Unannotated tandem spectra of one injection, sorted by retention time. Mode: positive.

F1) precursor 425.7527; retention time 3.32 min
+++ (above 25% of base peak) at m/z 89.0588, 133.0840, 144.0768, 166.0889, 177.1106, 188.1025, 210.1165, 232.1275, 406.2511, 417.2401.
++ (5-25%) at m/z 221.1380, 254.1428, 406.7511, 417.7412.

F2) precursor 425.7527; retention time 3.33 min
+++ (above 25% of base peak) at m/z 89.0583, 133.0844, 166.0889, 177.1114, 188.1012, 210.1150, 406.2477, 417.2400, 417.7435.
++ (5-25%) at m/z 144.0763, 221.1374, 232.1283, 276.1536, 406.7506.

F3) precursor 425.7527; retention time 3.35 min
+++ (above 25% of base peak) at m/z 89.0586, 133.0847, 144.0757, 166.0892, 177.1114, 188.1012, 210.1166, 417.2394, 417.7408.
++ (5-25%) at m/z 221.1370, 232.1294, 254.1419, 406.2490, 406.7498.

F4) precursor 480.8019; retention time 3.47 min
+++ (above 25% of base peak) at m/z 89.0588, 133.0846, 177.1104, 221.1369.
++ (5-25%) at m/z 144.0767, 155.0996, 166.0881, 188.1028, 199.1255, 210.1166, 243.1525, 265.1641, 472.2892, 479.2479.

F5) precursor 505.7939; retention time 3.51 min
+++ (above 25% of base peak) at m/z 89.0584, 133.0844, 177.1115.
++ (5-25%) at m/z 87.0421, 131.0681, 134.0885, 144.0766, 155.0985, 166.0892, 188.1019, 210.1163, 221.1366, 232.1294, 265.1629.

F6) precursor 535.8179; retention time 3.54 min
+++ (above 25% of base peak) at m/z 89.0587, 133.0847, 177.1114, 221.1389, 527.3057, 527.8090, 535.8144.
++ (5-25%) at m/z 166.0892, 188.1026, 210.1153, 232.1290, 254.1423, 524.8240, 525.3300.

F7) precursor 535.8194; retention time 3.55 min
+++ (above 25% of base peak) at m/z 89.0584, 133.0844, 177.1102, 524.8271, 527.3054, 527.8024, 535.8159.
++ (5-25%) at m/z 144.0762, 210.1147, 221.1381, 254.1424, 516.3136, 525.3323, 528.3085.

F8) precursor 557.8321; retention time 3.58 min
+++ (above 25% of base peak) at m/z 89.0587, 133.0845, 177.1102, 547.3431, 549.3195, 549.8211, 557.8304.
++ (5-25%) at m/z 188.1029, 210.1151, 221.1379, 232.1252, 550.3242, 555.3584, 555.8557.

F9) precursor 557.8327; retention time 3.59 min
+++ (above 25% of base peak) at m/z 89.0587, 133.0850, 177.1113, 546.8436, 549.3192, 549.8221, 557.8325.
++ (5-25%) at m/z 144.0760, 166.0882, 188.1015, 221.1387, 254.1409, 547.3447, 555.3562.

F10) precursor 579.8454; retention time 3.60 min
+++ (above 25% of base peak) at m/z 89.0587, 133.0849, 177.1122, 568.8567, 571.3330, 571.8361, 579.8453.
++ (5-25%) at m/z 144.0770, 188.1040, 221.1381, 254.1443, 569.3558, 577.3702, 577.8647.

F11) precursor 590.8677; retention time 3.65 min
+++ (above 25% of base peak) at m/z 89.0584, 133.0847, 177.1109, 221.1364, 589.3166.
++ (5-25%) at m/z 87.0421, 131.0687, 166.0905, 188.1019, 199.1239, 210.1147, 254.1391, 276.1553, 590.8682.

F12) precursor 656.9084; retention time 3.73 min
+++ (above 25% of base peak) at m/z 89.0586, 133.0848, 177.1093, 221.1364, 655.3558, 656.9059.
++ (5-25%) at m/z 87.0447, 117.0902, 199.1250, 210.1141, 243.1534, 265.1614, 648.4050, 653.3823.

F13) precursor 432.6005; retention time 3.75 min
+++ (above 25% of base peak) at m/z 89.0586, 124.0797, 133.0847, 177.1105.
++ (5-25%) at m/z 80.0535, 102.0670, 146.0898, 155.0994, 164.1027, 168.1074, 188.1037, 199.1228, 221.1372, 239.1474.

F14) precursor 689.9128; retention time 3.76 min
+++ (above 25% of base peak) at m/z 89.0588, 133.0842, 678.9210, 687.4341, 687.9377, 689.9119.
++ (5-25%) at m/z 177.1095, 210.1163, 221.1340, 254.1394, 679.4245, 679.9339, 681.3976, 681.8987.

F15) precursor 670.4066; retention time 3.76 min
+++ (above 25% of base peak) at m/z 89.0587, 133.0846, 177.1110, 199.1243, 221.1390, 659.3864, 667.9039, 668.4055, 668.9006.
++ (5-25%) at m/z 87.0417, 155.0974, 243.1485, 265.1634, 659.8949.

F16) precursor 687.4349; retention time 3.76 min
+++ (above 25% of base peak) at m/z 89.0575, 133.0848, 177.1152, 221.1369, 678.9203, 679.4163, 681.3995, 687.4343.
++ (5-25%) at m/z 144.0766, 146.0908, 155.0956, 309.1977, 679.9312, 681.9067.

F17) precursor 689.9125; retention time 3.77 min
+++ (above 25% of base peak) at m/z 89.0584, 133.0847, 177.1105, 687.4351, 687.9359, 689.9127.
++ (5-25%) at m/z 87.0417, 146.0923, 221.1355, 265.1673, 678.9171, 679.4230, 681.4005, 681.8897.

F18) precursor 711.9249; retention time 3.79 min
+++ (above 25% of base peak) at m/z 89.0584, 133.0853, 177.1122, 709.4492, 709.9451, 711.9255.
++ (5-25%) at m/z 166.0894, 193.0483, 221.1329, 254.1450, 375.2000, 700.9334, 701.9495, 703.4078.

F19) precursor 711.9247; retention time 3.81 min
+++ (above 25% of base peak) at m/z 89.0580, 133.0852, 155.0997, 177.1113, 221.1366, 700.9331, 709.4448, 709.9509, 711.9296.
++ (5-25%) at m/z 124.0814, 309.1945, 397.2427, 701.4367, 701.9453.

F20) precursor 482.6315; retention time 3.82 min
+++ (above 25% of base peak) at m/z 89.0583, 124.0795, 133.0841, 155.0984, 177.1103, 221.1365.
++ (5-25%) at m/z 80.0534, 102.0670, 144.0761, 146.0927, 166.0902, 188.1026, 199.1245, 254.1428.

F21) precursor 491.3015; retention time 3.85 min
+++ (above 25% of base peak) at m/z 89.0588, 124.0816, 133.0848, 155.1000, 177.1111.
++ (5-25%) at m/z 80.0535, 102.0666, 144.0754, 146.0915, 164.1051, 168.1057, 199.1257, 221.1371, 489.2327.

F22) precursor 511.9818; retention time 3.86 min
+++ (above 25% of base peak) at m/z 89.0584, 133.0852, 144.0761, 166.0888, 177.1115.
++ (5-25%) at m/z 102.0683, 124.0791, 155.0989, 188.1032, 199.1245, 210.1146, 215.1257, 221.1372, 243.1495.

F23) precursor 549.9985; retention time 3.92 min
+++ (above 25% of base peak) at m/z 89.0585, 124.0783, 133.0847, 155.0983, 166.0892, 177.1113, 199.1225, 221.1361.
++ (5-25%) at m/z 80.0531, 102.0661, 131.0680, 146.0925, 168.1062, 188.1025.

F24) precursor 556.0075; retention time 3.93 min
+++ (above 25% of base peak) at m/z 89.0586, 102.0665, 133.0847, 177.1104, 199.1234, 221.1387.
++ (5-25%) at m/z 124.0784, 144.0753, 155.0951, 188.1033, 210.1157, 215.1279, 232.1271, 243.1500.

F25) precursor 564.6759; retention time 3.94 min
+++ (above 25% of base peak) at m/z 89.0588, 133.0844, 155.0980, 177.1110, 199.1249, 221.1365.
++ (5-25%) at m/z 87.0418, 102.0659, 124.0794, 144.0757, 146.0945, 188.1019, 243.1497, 265.1633.

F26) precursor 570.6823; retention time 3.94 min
+++ (above 25% of base peak) at m/z 89.0586, 124.0799, 133.0845, 166.0883, 177.1094, 221.1386.
++ (5-25%) at m/z 103.0367, 146.0935, 155.0981, 182.0799, 188.1050, 210.1160, 232.1237, 243.1445.

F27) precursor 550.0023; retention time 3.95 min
+++ (above 25% of base peak) at m/z 89.0590, 133.0845, 155.0990, 177.1111, 199.1259, 221.1346.
++ (5-25%) at m/z 80.0539, 87.0419, 102.0670, 124.0803, 134.0890, 146.0939, 151.0945, 547.3042.

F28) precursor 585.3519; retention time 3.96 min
+++ (above 25% of base peak) at m/z 89.0581, 124.0796, 133.0844, 177.1116, 215.1256.
++ (5-25%) at m/z 102.0673, 144.0787, 166.0884, 188.1015, 199.1285, 210.1155, 221.1359, 243.1506, 353.2086.

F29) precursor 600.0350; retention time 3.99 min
+++ (above 25% of base peak) at m/z 89.0585, 133.0838, 155.0978, 177.1100, 188.1002.
++ (5-25%) at m/z 102.0662, 146.0919, 168.1051, 199.1254, 210.1124, 215.1221, 221.1300, 265.1625, 598.0292.

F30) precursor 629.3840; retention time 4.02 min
+++ (above 25% of base peak) at m/z 89.0593, 133.0839, 177.1089, 221.1351, 627.3799.
++ (5-25%) at m/z 80.0539, 102.0670, 124.0816, 146.0869, 222.1456, 243.1477, 254.1448, 298.1686, 622.3727.

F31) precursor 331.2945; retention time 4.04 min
+++ (above 25% of base peak) at m/z 212.2006, 331.2965.
++ (5-25%) at m/z 133.0975, 155.1391, 171.0116, 213.2042.

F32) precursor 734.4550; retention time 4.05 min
+++ (above 25% of base peak) at m/z 215.1258, 734.4621.
++ (5-25%) at m/z 89.0590, 133.0635, 133.0877, 177.1080, 197.1155, 208.1325, 226.1901, 259.1506, 303.1830, 347.2013, 672.6616, 717.4338.

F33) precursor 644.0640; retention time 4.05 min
+++ (above 25% of base peak) at m/z 89.0575, 124.0800, 133.0834, 177.1137, 221.1358.
++ (5-25%) at m/z 87.0421, 155.0998, 168.1130, 187.8443, 210.1151, 243.1483, 254.1487, 295.6892, 341.8393.

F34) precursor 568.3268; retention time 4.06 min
+++ (above 25% of base peak) at m/z 182.0802, 323.2320, 351.2338, 369.2455, 568.3279.
++ (5-25%) at m/z 89.0613, 136.0759, 159.1181, 165.0522, 173.1292, 185.1350, 305.2245, 333.2151, 565.3879.

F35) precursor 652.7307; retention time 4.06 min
+++ (above 25% of base peak) at m/z 89.0574, 124.0817, 133.0841, 177.1131, 221.1401.
++ (5-25%) at m/z 87.0431, 113.0604, 155.0977, 175.0979, 199.1251, 243.1481, 265.1606, 353.2167, 650.0536.

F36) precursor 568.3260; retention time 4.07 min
+++ (above 25% of base peak) at m/z 182.0801, 568.3301.
++ (5-25%) at m/z 136.0739, 165.0514, 197.1302, 241.1228, 305.2260, 323.2346, 351.2273, 369.2368, 370.2393, 387.2513, 565.3905, 566.3393.

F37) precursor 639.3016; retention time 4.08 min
+++ (above 25% of base peak) at m/z 301.1537, 429.1632, 639.3013.
++ (5-25%) at m/z 89.0586, 117.0875, 177.1109, 243.1458, 273.1516, 302.1530, 328.1420, 329.1478, 430.1740, 431.1840, 596.2853.

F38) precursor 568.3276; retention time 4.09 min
+++ (above 25% of base peak) at m/z 182.0812, 369.2464, 568.3286.
++ (5-25%) at m/z 133.0827, 136.0713, 146.1055, 165.0558, 195.1147, 197.1297, 333.2200, 352.2406, 387.2539, 565.3864, 566.3221.

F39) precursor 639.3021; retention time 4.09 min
+++ (above 25% of base peak) at m/z 177.1113, 301.1556, 328.1397, 329.1448, 429.1685, 431.1797, 639.3002.
++ (5-25%) at m/z 194.0418, 214.1546, 243.1438, 273.1568, 302.1520, 430.1726, 596.2718.

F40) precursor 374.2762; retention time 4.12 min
+++ (above 25% of base peak) at m/z 355.2617, 356.2655.
++ (5-25%) at m/z 119.0836, 159.1163, 213.1617, 245.1528, 337.2519, 374.2756.
+ (below 5%) at m/z 147.1146, 161.1317, 175.1476, 185.1325, 214.1664, 247.1679.

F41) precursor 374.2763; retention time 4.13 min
+++ (above 25% of base peak) at m/z 355.2618, 356.2661.
++ (5-25%) at m/z 131.0824, 159.1156, 213.1630, 245.1526, 247.1655, 374.2742.
+ (below 5%) at m/z 133.1003, 147.1155, 299.1990.

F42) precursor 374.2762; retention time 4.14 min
+++ (above 25% of base peak) at m/z 355.2614, 356.2648.
++ (5-25%) at m/z 147.1148, 245.1534, 247.1674, 261.1827, 374.2790.
+ (below 5%) at m/z 135.1168, 159.1177, 173.1317, 183.1134, 213.1611, 241.1938, 337.2491.

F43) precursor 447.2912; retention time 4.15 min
+++ (above 25% of base peak) at m/z 447.2932.
+ (below 5%) at m/z 80.0540, 93.0711, 102.0660, 149.0211, 166.0887, 171.0437, 215.1317, 371.2543, 410.7518, 427.2431, 428.7787, 439.3016, 445.2741.

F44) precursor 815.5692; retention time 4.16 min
+++ (above 25% of base peak) at m/z 351.2302, 353.2449, 355.2631, 369.2383, 370.2450, 371.2533, 373.2719, 387.2533, 389.2693, 405.2632, 406.2655, 407.2768, 408.2801.
++ (5-25%) at m/z 390.2715.

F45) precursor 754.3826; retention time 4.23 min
+++ (above 25% of base peak) at m/z 343.1652, 353.2292, 754.3813.
++ (5-25%) at m/z 133.0819, 273.1515, 284.1451, 357.1627, 427.2477, 437.1887, 462.2436, 463.2375, 506.2246, 507.2389, 591.3084.

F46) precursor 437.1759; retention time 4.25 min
+++ (above 25% of base peak) at m/z 437.1785.
++ (5-25%) at m/z 91.0544, 146.1072, 177.1048, 249.1583, 299.1478, 317.1320, 323.0476, 358.8474, 377.1666, 378.1693, 420.2975, 421.2545, 434.2593.

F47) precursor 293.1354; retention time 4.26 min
+++ (above 25% of base peak) at m/z 160.9715, 293.1369.
++ (5-25%) at m/z 152.1140, 155.0907, 157.0156, 158.1033, 158.9464, 158.9735, 190.9998, 196.0902, 233.1160, 243.1142, 248.0958, 274.1182.

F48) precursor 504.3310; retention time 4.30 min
+++ (above 25% of base peak) at m/z 118.0866, 369.2436, 504.3341.
++ (5-25%) at m/z 99.0421, 143.0887, 146.0978, 159.1126, 305.2158, 323.2342, 333.2325, 351.2389, 352.2310, 387.2484, 452.3144.

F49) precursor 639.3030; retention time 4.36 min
+++ (above 25% of base peak) at m/z 89.0591, 301.1544, 429.1631, 639.3045.
++ (5-25%) at m/z 133.0866, 199.1245, 273.1615, 285.1241, 302.1566, 430.1682, 431.1813, 516.2330, 517.2320, 637.2858.

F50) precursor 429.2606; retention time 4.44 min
+++ (above 25% of base peak) at m/z 427.2420, 429.2622.
+ (below 5%) at m/z 121.0642, 157.0994, 175.1088, 186.1064, 193.1226, 240.1609, 275.1602, 289.0752, 294.1383, 332.1002, 371.1965, 417.7455.

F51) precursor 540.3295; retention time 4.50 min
+++ (above 25% of base peak) at m/z 540.3305.
++ (5-25%) at m/z 133.0851, 373.2770, 427.2499, 502.3302.
+ (below 5%) at m/z 102.0671, 150.0564, 159.1124, 173.1221, 231.1517, 317.2299, 362.7172, 408.2488, 538.2970.

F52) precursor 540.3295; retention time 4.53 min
+++ (above 25% of base peak) at m/z 540.3337.
++ (5-25%) at m/z 115.0744, 131.0872, 235.1282, 241.2930, 249.1284, 268.1935, 279.1516, 300.0518, 325.3028, 411.6597, 421.0675, 427.2410, 437.2359.

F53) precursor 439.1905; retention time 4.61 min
+++ (above 25% of base peak) at m/z 439.1924.
++ (5-25%) at m/z 84.0800, 131.0809, 133.1056, 153.0710, 167.0909, 183.1180, 187.1001, 244.1432, 248.1484, 255.1788, 319.1448, 379.1793, 437.2567.

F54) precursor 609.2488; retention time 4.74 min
+++ (above 25% of base peak) at m/z 89.0587, 609.2546.
++ (5-25%) at m/z 133.0838, 158.1065, 171.1323, 177.1075, 300.0859, 314.8759, 325.2302, 489.2080, 549.2330, 550.2263, 553.2684, 572.2050.

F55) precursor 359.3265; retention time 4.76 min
+++ (above 25% of base peak) at m/z 240.2306, 359.3265.
++ (5-25%) at m/z 241.2338.
+ (below 5%) at m/z 120.0989.

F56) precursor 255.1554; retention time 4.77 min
+++ (above 25% of base peak) at m/z 255.1573.
++ (5-25%) at m/z 95.0824, 97.9699, 127.0728, 151.1452, 153.0755, 172.1274, 195.1180, 213.9235, 223.1186, 239.1471, 246.1083.
+ (below 5%) at m/z 197.1156, 211.0009.

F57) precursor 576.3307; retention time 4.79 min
+++ (above 25% of base peak) at m/z 574.3033, 576.3324.
++ (5-25%) at m/z 121.0646, 131.0664, 133.0823, 141.0131, 177.1171, 179.1239, 215.1230, 232.1296, 505.3318, 520.7475, 525.3065, 542.0645.

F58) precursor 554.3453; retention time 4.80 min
+++ (above 25% of base peak) at m/z 120.0813, 131.0685, 166.0863, 209.1341, 227.1397, 317.2292, 335.2350, 353.2458, 518.3245, 519.3323, 534.3198, 536.3380, 537.3445, 554.3510.

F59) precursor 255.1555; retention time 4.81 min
+++ (above 25% of base peak) at m/z 255.1575.
++ (5-25%) at m/z 81.0694, 111.1157, 135.1178, 139.0391, 139.0746, 193.2060, 195.1367, 197.1797, 223.1784, 239.1494, 245.9320, 249.0223, 253.1730.

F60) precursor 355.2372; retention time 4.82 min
+++ (above 25% of base peak) at m/z 97.0676, 115.0878, 131.0826, 133.0646, 151.1519, 158.0953, 171.0163, 173.0767, 201.1596, 240.2282, 241.2304, 259.0314, 262.9786, 353.1850.

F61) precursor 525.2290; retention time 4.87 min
+++ (above 25% of base peak) at m/z 525.2328.
++ (5-25%) at m/z 95.0474, 145.1068, 150.0857, 161.0942, 199.1274, 203.1457, 221.1490, 225.1172, 405.1886, 465.2025, 486.2978, 523.2867, 523.3228.

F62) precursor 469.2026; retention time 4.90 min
+++ (above 25% of base peak) at m/z 147.1147, 467.2207, 469.2078.
++ (5-25%) at m/z 105.0676, 119.0833, 148.1193, 349.1713, 409.1843, 410.1620, 467.1459.
+ (below 5%) at m/z 101.0563, 289.1425, 347.1836, 395.1367.

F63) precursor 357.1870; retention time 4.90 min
+++ (above 25% of base peak) at m/z 240.2310, 357.1871.
++ (5-25%) at m/z 241.2336.
+ (below 5%) at m/z 121.0992, 355.2446.

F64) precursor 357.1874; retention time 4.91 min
+++ (above 25% of base peak) at m/z 240.2314, 357.1890.
++ (5-25%) at m/z 241.2372.

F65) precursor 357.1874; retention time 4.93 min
+++ (above 25% of base peak) at m/z 240.2305, 357.1864.
++ (5-25%) at m/z 183.1725, 241.2342.

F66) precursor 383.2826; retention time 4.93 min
+++ (above 25% of base peak) at m/z 171.1371.
++ (5-25%) at m/z 172.1403, 365.2570.

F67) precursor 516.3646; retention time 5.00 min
+++ (above 25% of base peak) at m/z 171.1366.
++ (5-25%) at m/z 133.0843, 172.1404, 497.3322, 498.3320, 514.3583.
+ (below 5%) at m/z 89.0584.

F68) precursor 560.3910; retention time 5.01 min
+++ (above 25% of base peak) at m/z 171.1369, 558.3848.
++ (5-25%) at m/z 89.0588, 133.0846, 172.1404, 541.3577.
+ (below 5%) at m/z 542.3634.

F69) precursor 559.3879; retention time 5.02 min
+++ (above 25% of base peak) at m/z 171.1368.
++ (5-25%) at m/z 133.0847, 172.1402, 541.3599, 542.3638, 559.3879.
+ (below 5%) at m/z 89.0584.

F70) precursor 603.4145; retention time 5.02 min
+++ (above 25% of base peak) at m/z 171.1371.
++ (5-25%) at m/z 89.0587, 133.0845, 172.1404, 585.3849, 603.4135.
+ (below 5%) at m/z 586.3881.

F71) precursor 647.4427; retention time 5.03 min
+++ (above 25% of base peak) at m/z 171.1365.
++ (5-25%) at m/z 89.0586, 133.0847, 172.1398, 629.4091, 647.4409.

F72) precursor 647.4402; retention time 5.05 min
+++ (above 25% of base peak) at m/z 171.1368, 647.4399.
++ (5-25%) at m/z 89.0584, 133.0845, 172.1407, 629.4105.
+ (below 5%) at m/z 630.4144.

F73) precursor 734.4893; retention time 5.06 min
+++ (above 25% of base peak) at m/z 171.1367, 734.4904.
++ (5-25%) at m/z 89.0590, 133.0849, 172.1413, 717.4675.

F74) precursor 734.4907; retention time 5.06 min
+++ (above 25% of base peak) at m/z 171.1365, 734.4910.
++ (5-25%) at m/z 89.0582, 133.0853, 172.1401, 717.4647.

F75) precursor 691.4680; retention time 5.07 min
+++ (above 25% of base peak) at m/z 171.1366.
++ (5-25%) at m/z 89.0588, 133.0846, 172.1404, 673.4364, 691.4652.

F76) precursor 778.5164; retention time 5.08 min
+++ (above 25% of base peak) at m/z 171.1366, 778.5198.
++ (5-25%) at m/z 89.0593, 133.0844, 172.1408.
+ (below 5%) at m/z 177.1127.

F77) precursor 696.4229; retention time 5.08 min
+++ (above 25% of base peak) at m/z 696.4232.
+ (below 5%) at m/z 171.1369, 551.3021.

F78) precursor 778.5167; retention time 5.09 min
+++ (above 25% of base peak) at m/z 171.1372, 778.5182.
++ (5-25%) at m/z 89.0611, 133.0866, 172.1406, 177.1068, 761.4898.
+ (below 5%) at m/z 215.1695.

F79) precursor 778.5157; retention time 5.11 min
+++ (above 25% of base peak) at m/z 171.1365, 778.5214.
++ (5-25%) at m/z 133.0856, 172.1416, 391.2855, 761.4857.
+ (below 5%) at m/z 89.0583, 355.2618.

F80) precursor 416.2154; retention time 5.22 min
+++ (above 25% of base peak) at m/z 119.0846.
++ (5-25%) at m/z 120.0875, 135.0784.
+ (below 5%) at m/z 416.2152.

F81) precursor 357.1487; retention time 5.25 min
+++ (above 25% of base peak) at m/z 332.2026, 357.1451.
++ (5-25%) at m/z 91.0480, 169.1239, 171.0140, 203.1223, 250.2281, 257.1453, 312.2892, 314.1916, 317.1846, 332.1635, 333.1867, 355.2476.

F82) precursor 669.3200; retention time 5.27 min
+++ (above 25% of base peak) at m/z 357.1451, 358.1495.
++ (5-25%) at m/z 85.0981, 175.1331, 178.9915, 257.0702, 343.1265, 377.1537, 414.7616, 429.2256, 525.8060, 570.3240, 571.3441, 634.3917.

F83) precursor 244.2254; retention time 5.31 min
+++ (above 25% of base peak) at m/z 202.2170, 244.2273.
++ (5-25%) at m/z 81.0691, 127.1088, 184.2152, 202.9969, 203.2170, 226.2004, 227.1915.
+ (below 5%) at m/z 123.1147, 165.1602, 215.0932.

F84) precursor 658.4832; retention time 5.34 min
+++ (above 25% of base peak) at m/z 117.0893, 175.1303, 233.1737.
++ (5-25%) at m/z 101.0986, 115.0694, 173.1306, 185.1555, 234.1795, 291.2135, 349.2683, 599.3134, 655.3175, 656.3457, 658.4753.

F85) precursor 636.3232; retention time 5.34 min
+++ (above 25% of base peak) at m/z 129.0681, 175.1104, 199.1477, 200.1528, 257.1852, 259.1703, 319.1856, 557.2938, 559.2755, 579.2753, 581.2629.
++ (5-25%) at m/z 137.0954, 143.0834, 497.2703.

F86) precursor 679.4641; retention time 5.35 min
+++ (above 25% of base peak) at m/z 679.4606.
+ (below 5%) at m/z 184.1188, 213.1684, 255.1701, 305.1292, 357.1451, 379.1883, 468.9416, 524.7404, 526.6564, 558.2806, 559.2842, 628.8948, 677.4033.

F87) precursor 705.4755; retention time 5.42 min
+++ (above 25% of base peak) at m/z 355.2596, 357.2783, 358.2798, 373.2730.
++ (5-25%) at m/z 133.0808, 135.0786, 213.1587, 221.1516, 275.1886, 337.2491, 356.2669, 374.2791, 375.2852, 703.4446.

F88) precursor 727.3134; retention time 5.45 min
+++ (above 25% of base peak) at m/z 413.2642, 725.3412, 727.3172.
++ (5-25%) at m/z 87.0455, 89.0573, 133.0849, 157.0986, 225.1617, 285.1831, 415.2838, 416.2786, 666.3292, 667.2900, 724.3361.

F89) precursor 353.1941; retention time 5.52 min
+++ (above 25% of base peak) at m/z 331.1889, 353.1990.
++ (5-25%) at m/z 85.0987, 103.0553, 121.0986, 185.0256, 197.0253, 267.7182, 293.1736, 300.7802, 313.1790, 331.1260, 351.1678, 351.2093.

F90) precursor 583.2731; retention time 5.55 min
+++ (above 25% of base peak) at m/z 581.2947, 583.2733.
++ (5-25%) at m/z 171.1344, 343.1949, 401.2255, 403.2130, 461.2508, 463.2249, 521.2731, 522.2706, 523.2513, 524.2587.
+ (below 5%) at m/z 161.0995.

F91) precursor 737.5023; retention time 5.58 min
+++ (above 25% of base peak) at m/z 737.5044.
++ (5-25%) at m/z 679.2975.
+ (below 5%) at m/z 102.0059, 133.0851, 145.0988, 147.0723, 187.1155, 197.1337, 214.1202, 281.1576, 297.1718, 560.2476, 619.2631, 735.4723.

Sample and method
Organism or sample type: Homo sapiens
Instrument: maXis impact HD
Preparation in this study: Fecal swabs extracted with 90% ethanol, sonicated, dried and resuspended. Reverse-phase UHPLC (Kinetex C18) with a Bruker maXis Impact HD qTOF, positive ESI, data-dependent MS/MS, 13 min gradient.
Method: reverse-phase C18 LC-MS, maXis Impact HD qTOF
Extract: 90% ethanol-water
Material: stool (fecal swab)
Data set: American Gut Phase 1 - Metabolomics
